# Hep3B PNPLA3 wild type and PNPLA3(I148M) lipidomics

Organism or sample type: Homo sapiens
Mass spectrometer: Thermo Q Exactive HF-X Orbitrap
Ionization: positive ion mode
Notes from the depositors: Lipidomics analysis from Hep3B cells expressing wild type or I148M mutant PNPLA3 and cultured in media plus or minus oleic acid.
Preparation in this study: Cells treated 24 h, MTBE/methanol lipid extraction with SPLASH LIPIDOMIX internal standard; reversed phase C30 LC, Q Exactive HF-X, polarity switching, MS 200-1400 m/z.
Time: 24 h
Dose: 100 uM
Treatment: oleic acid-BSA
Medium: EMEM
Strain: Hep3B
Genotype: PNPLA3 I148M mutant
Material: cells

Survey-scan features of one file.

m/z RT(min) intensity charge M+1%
346.3327 14.31 1.5e6 - -
626.5136 14.31 1.3e6 - -
844.5814 14.31 1.0e6 - -
800.5537 14.31 6.6e5 - -
820.5836 14.32 3.3e6 1 45
667.5267 14.32 2.5e6 1 52
1424.1635 14.32 1.3e6 1 99
788.7990 14.32 7.3e5 - -
1598.2083 14.32 5.5e5 - -
904.6017 14.32 5.3e5 - -
785.5889 14.34 3.1e6 - -
782.6206 14.34 1.3e6 - -
1455.1355 14.34 1.1e6 1 105
1610.2027 14.34 9.9e5 1 105
859.6712 14.34 8.3e5 - -
681.5809 14.34 8.1e5 - -
363.2887 14.34 8.0e5 - -
598.5400 14.34 7.4e5 - -
824.1069 14.34 6.2e5 - -
811.0996 14.34 5.9e5 - -
814.7015 14.35 5.1e6 - -
852.5873 14.35 3.7e6 1 47
645.5445 14.35 2.1e6 - -
756.6339 14.35 1.5e6 - -
1551.2091 14.35 1.2e6 - -
720.5530 14.36 6.2e6 1 52
1595.1805 14.36 8.9e5 - -
579.5340 14.36 8.5e5 - -
788.2168 14.36 6.7e5 - -
794.5662 14.38 6.0e6 1 49
821.4719 14.38 2.7e6 - -
807.8719 14.38 2.6e6 1 52
834.6528 14.38 1.8e6 - -
778.9020 14.38 1.2e6 - -
1579.2342 14.38 9.8e5 - -
732.5890 14.38 8.1e5 - -
814.1950 14.38 7.7e5 - -
1544.1629 14.39 4.5e6 1 94
815.6713 14.39 3.8e6 - -
782.1773 14.39 2.6e6 - -
